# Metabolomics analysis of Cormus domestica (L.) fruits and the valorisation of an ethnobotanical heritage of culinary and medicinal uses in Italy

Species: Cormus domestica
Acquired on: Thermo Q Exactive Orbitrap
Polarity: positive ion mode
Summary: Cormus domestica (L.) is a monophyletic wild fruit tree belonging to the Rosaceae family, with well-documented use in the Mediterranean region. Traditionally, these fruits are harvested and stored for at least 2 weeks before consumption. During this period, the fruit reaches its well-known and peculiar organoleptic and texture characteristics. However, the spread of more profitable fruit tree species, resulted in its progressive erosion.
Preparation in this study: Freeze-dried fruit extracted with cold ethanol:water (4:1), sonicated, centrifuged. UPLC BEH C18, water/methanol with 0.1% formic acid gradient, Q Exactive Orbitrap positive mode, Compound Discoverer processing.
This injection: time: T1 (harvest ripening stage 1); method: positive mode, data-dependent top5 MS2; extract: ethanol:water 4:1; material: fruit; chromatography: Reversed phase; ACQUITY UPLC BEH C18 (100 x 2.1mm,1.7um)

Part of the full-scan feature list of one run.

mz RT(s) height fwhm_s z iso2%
553.2556 627 1.5e6 4 - -
619.3990 627 1.4e6 4 - -
357.2034 628 3.3e6 4 - -
315.2527 628 3.2e6 5 1 -
305.2447 628 1.3e6 7 - -
267.2292 628 1.3e6 18 - -
335.2211 628 8.9e5 4 - -
245.2261 629 6.0e6 3 - -
388.1821 629 5.1e6 3 - -
348.2380 629 4.5e6 3 - -
311.3055 629 4.1e6 3 - -
390.1789 629 3.1e6 3 - -
339.3369 629 2.5e6 3 - -
392.1773 629 2.0e6 3 - -
198.1851 629 1.9e6 2 - -
75.5602 629 1.8e6 3 - -
432.2032 629 1.6e6 3 - -
170.1537 629 1.4e6 3 - -
83.0854 629 5.8e5 11 - -
166.0612 630 6.8e5 72 - -
579.3863 630 6.8e5 3 - -
394.3524 631 3.5e6 5 1 -
619.4385 631 3.3e6 6 1 -
570.4571 631 2.5e6 5 1 -
277.2136 631 2.3e6 3 - -
663.4646 631 2.1e6 5 1 -
377.3256 631 2.0e6 5 - -
350.3261 631 1.7e6 5 - -
707.4908 631 1.3e6 5 - -
658.5095 631 1.3e6 5 1 -
326.2455 631 1.2e6 9 - -
151.0963 631 1.2e6 5 - -
195.1225 631 1.0e6 5 - -
387.2530 631 9.2e5 5 - -
409.2665 631 8.8e5 5 - -
421.3516 631 8.5e5 5 - -
378.3572 631 7.2e5 3 - -
421.3286 631 6.6e5 5 - -
413.2870 631 6.5e5 5 - -
575.4122 631 5.2e6 6 1 -
482.4048 631 4.1e6 7 1 -
526.4309 631 3.8e6 6 1 -
438.3786 631 3.7e6 5 1 -
433.3650 631 3.2e6 4 1 -
614.4833 631 1.7e6 5 1 -
422.3838 631 9.7e5 3 - -
369.2606 631 7.7e5 5 - -
465.3781 631 7.3e5 5 - -
702.5360 632 7.4e5 5 - -
297.2786 633 2.9e6 3 - -
352.2158 633 2.2e6 3 - -
461.3598 633 1.5e6 5 - -
481.3131 633 1.5e6 5 - -
373.3064 633 7.0e5 3 - -
441.2820 635 3.0e6 5 1 -
353.3411 635 2.2e6 3 - -
152.9469 635 1.9e6 52 - -
401.2893 635 5.8e5 5 - -
323.2554 635 1.8e6 3 - -
522.3550 636 6.7e6 3 1 -
544.3369 636 5.0e6 3 - -
351.2502 636 2.7e6 4 - -
372.3103 636 2.1e6 2 - -
393.2398 636 1.7e6 2 - -
439.2364 636 1.4e6 6 - -
141.9583 636 1.3e6 10 - -
431.3492 636 1.0e6 6 - -
383.2766 636 7.6e5 6 - -
371.1623 636 6.1e5 8 - -
405.2033 637 6.0e5 6 - -
352.2620 637 5.8e5 5 - -
368.4247 638 4.0e6 3 - -
306.2789 638 3.0e6 4 1 -
339.2504 638 1.2e6 6 - -
720.5255 638 5.8e5 4 - -
339.1573 638 5.4e5 3 - -
593.4019 639 4.0e6 3 1 -
549.3757 639 3.8e6 5 1 -
505.3495 639 3.8e6 4 1 -
637.4281 639 3.3e6 3 1 -
461.3234 639 3.2e6 4 - -
681.4543 639 2.2e6 4 1 -
725.4806 639 1.5e6 3 1 -
282.2214 639 1.5e6 4 1 -
417.2971 639 1.4e6 5 - -
632.4729 639 1.1e6 3 - -
588.4468 639 1.0e6 4 - -
544.4203 639 8.8e5 4 - -
769.5062 639 8.7e5 3 - -
676.4996 639 7.9e5 4 - -
500.3941 639 7.6e5 4 - -
340.2157 639 5.0e6 4 - -
294.2193 639 3.2e6 5 - -
449.3597 639 2.5e6 6 1 -
467.2976 639 1.9e6 5 1 -
383.3516 639 8.8e5 3 - -
118.9900 639 5.2e5 96 - -
191.1792 640 6.8e6 6 1 -
405.3335 640 5.2e6 3 1 -
501.3309 640 2.8e6 5 1 -
411.3616 640 2.5e6 4 - -
295.2630 640 1.2e6 3 - -
569.3186 640 9.6e5 4 - -
316.2609 640 8.8e5 3 - -
162.9915 640 8.7e5 5 - -
537.3759 640 7.3e5 4 - -
573.3457 640 5.7e5 4 - -
149.0231 641 1.8e6 53 - -
203.1792 641 1.0e6 5 - -
541.3188 641 7.2e5 5 - -
281.2455 641 6.4e5 3 - -
177.1636 641 6.2e5 4 - -
393.3512 641 6.1e5 5 - -
395.2766 641 6.1e5 14 - -
325.2712 642 5.2e6 6 1 -
445.3647 642 2.7e6 4 - -
540.4462 642 2.1e6 6 - -
313.2731 642 1.9e6 6 - -
584.4725 642 1.2e6 5 - -
151.0962 642 7.9e5 6 - -
489.3910 642 5.6e5 6 - -
107.0701 642 5.2e5 22 - -
268.2634 643 6.1e6 2 - -
501.3755 643 5.3e6 6 - -
408.3680 643 2.4e6 4 - -
496.4201 643 2.3e6 6 - -
452.3941 643 2.2e6 4 - -
104.1068 643 1.8e6 3 - -
633.4532 643 1.6e6 6 1 -
364.3418 643 1.2e6 4 - -
546.4046 643 1.2e6 6 - -
628.4982 643 9.1e5 7 - -
391.3411 643 7.0e5 5 - -
672.5239 643 5.2e5 5 - -
435.3442 643 6.9e5 4 - -
721.5057 643 6.4e5 5 - -
479.3696 643 5.6e5 4 - -
361.2347 644 5.3e6 3 1 -
247.2419 644 5.0e6 3 - -
313.3204 644 4.9e6 3 - -
76.0640 644 4.4e6 3 - -
382.2032 644 4.3e6 3 1 47
434.2185 644 4.3e6 3 - -
394.1928 644 3.8e6 3 - -
341.3528 644 3.8e6 4 1 -
356.2793 644 3.6e6 3 - -
350.2531 644 3.5e6 3 - -
440.2355 644 3.4e6 3 - -
382.2794 644 3.0e6 3 - -
502.2066 644 1.9e6 3 - -
381.2071 644 1.5e6 3 - -
325.3213 644 1.5e6 3 - -
484.3238 644 1.3e6 3 - -
677.4793 644 1.2e6 6 - -
114.0912 644 1.1e6 6 - -
135.1165 644 1.1e6 4 - -
111.0802 644 9.6e5 3 - -
161.0958 644 7.9e5 6 - -
293.2469 644 7.2e5 6 - -
100.0755 644 6.6e5 3 - -
582.4125 644 6.2e5 3 - -
139.1116 644 6.1e5 9 - -
545.4014 645 4.0e6 6 - -
589.4271 645 2.5e6 6 1 -
502.3789 645 2.1e6 6 - -
347.2555 645 1.8e6 6 - -
341.1568 645 1.1e6 27 - -
335.1250 645 5.8e5 60 - -
339.2889 646 3.9e6 2 - -
357.2995 646 3.7e6 2 - -
331.2841 646 3.5e6 5 - -
421.2534 646 3.1e6 5 - -
415.2362 646 3.0e6 5 - -
634.5371 646 2.4e6 4 - -
447.3437 646 1.1e6 2 - -
283.2630 647 5.5e5 24 - -
225.0342 647 9.1e5 148 - -
419.3493 647 8.0e5 3 - -
249.1846 648 5.4e6 4 1 -
393.1982 648 4.0e6 3 - -
265.1796 648 9.4e5 4 - -
162.9915 648 8.7e5 29 - -
159.1165 648 8.1e5 4 - -
281.2457 648 6.8e5 4 - -
466.5341 649 2.2e6 2 - -
308.2946 650 5.5e6 3 1 -
325.2711 650 4.1e6 3 - -
357.2996 650 3.4e6 3 - -
374.3262 650 3.2e6 3 - -
441.2521 650 2.8e6 6 1 -
447.2690 650 2.5e6 3 - -
395.2554 650 2.3e6 3 - -
141.9583 650 1.2e6 6 - -
337.2710 650 1.1e6 6 - -
425.2740 650 6.3e5 6 - -
149.0060 650 6.0e5 23 - -
509.3599 651 1.6e6 4 - -
473.3960 651 6.8e5 10 - -
408.3081 651 5.6e6 2 - -
228.1956 651 3.0e6 2 - -
